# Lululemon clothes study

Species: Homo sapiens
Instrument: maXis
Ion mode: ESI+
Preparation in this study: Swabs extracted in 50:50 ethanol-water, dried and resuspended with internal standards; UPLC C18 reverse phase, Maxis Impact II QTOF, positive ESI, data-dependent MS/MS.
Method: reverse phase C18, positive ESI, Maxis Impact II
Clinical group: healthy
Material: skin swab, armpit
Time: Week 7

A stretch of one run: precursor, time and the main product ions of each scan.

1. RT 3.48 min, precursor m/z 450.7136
# strong, over 20%
104.107	184.072	450.712
# weak, up to 20%
121.039	125.000	126.097	133.063	139.049	185.076	258.107	267.155	270.151	359.172	409.164	429.219	441.259	442.200	449.212

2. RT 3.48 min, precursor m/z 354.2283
# strong, over 20%
184.074	193.121	211.134	354.226
# weak, up to 20%
89.061	95.085	102.094	135.076	137.093	154.128	164.074	171.122	175.115	179.051	212.140	336.878	347.120	348.108

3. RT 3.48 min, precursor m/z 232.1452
# strong, over 20%
85.030	86.990	105.003	111.120	133.116	144.103	150.007	162.114	163.144	179.091	197.129	199.091	202.055	209.148	221.108	224.131	227.129	228.087

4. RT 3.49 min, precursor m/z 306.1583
# strong, over 20%
91.054	111.078	116.019	121.037	122.093	128.069	139.049	145.066	161.131	162.023	185.115	200.118	204.141	270.092	286.027	298.150	298.236	299.675

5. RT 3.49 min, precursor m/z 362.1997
# strong, over 20%
95.083	117.072	122.028	137.093	141.091	142.095	143.096	170.097	177.156	184.077	188.978	221.140	229.109	246.964	249.150	360.118	360.182	362.199

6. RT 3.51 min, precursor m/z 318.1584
# strong, over 20%
116.016	129.077	130.050	139.049	147.078	154.128	159.118	162.023	170.121	179.046	198.121	210.114	233.161	246.032	251.140	252.140	258.139	318.158

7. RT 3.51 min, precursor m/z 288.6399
# strong, over 20%
81.068	85.028	88.041	107.086	113.954	121.038	139.049	144.101	146.102	182.086	198.120	211.138	219.133	230.139	239.107	258.126	271.168	280.071

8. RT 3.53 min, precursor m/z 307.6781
# strong, over 20%
85.027	104.110	116.016	145.061	162.023	170.121	179.049	180.053	199.115	212.163	227.146	249.100	251.121	254.121	288.827	290.146	294.170	307.678

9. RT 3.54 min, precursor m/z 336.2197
# strong, over 20%
96.087	97.076	99.082	116.014	123.119	162.021	168.094	184.069	190.119	196.174	213.191	226.124	236.170	264.124	282.124	318.208	334.206	336.223

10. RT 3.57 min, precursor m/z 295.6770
# strong, over 20%
85.028	95.085	99.080	116.015	162.022	164.016	179.048	207.158	295.678
# weak, up to 20%
76.021	83.086	109.100	130.051	144.011	144.103	253.144	258.175	294.133

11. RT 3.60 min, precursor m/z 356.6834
# strong, over 20%
104.107	184.074	239.138
# weak, up to 20%
105.112	111.081	164.115	179.049	185.074	201.123	238.126	240.140	247.128	256.142	300.132	301.132	311.150	341.138	356.684

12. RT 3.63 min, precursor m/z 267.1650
# strong, over 20%
76.040	83.086	85.029	100.090	107.081	120.012	122.025	123.035	162.024	162.114	163.117	165.167	169.107	230.194	237.098	258.146	262.102	267.161
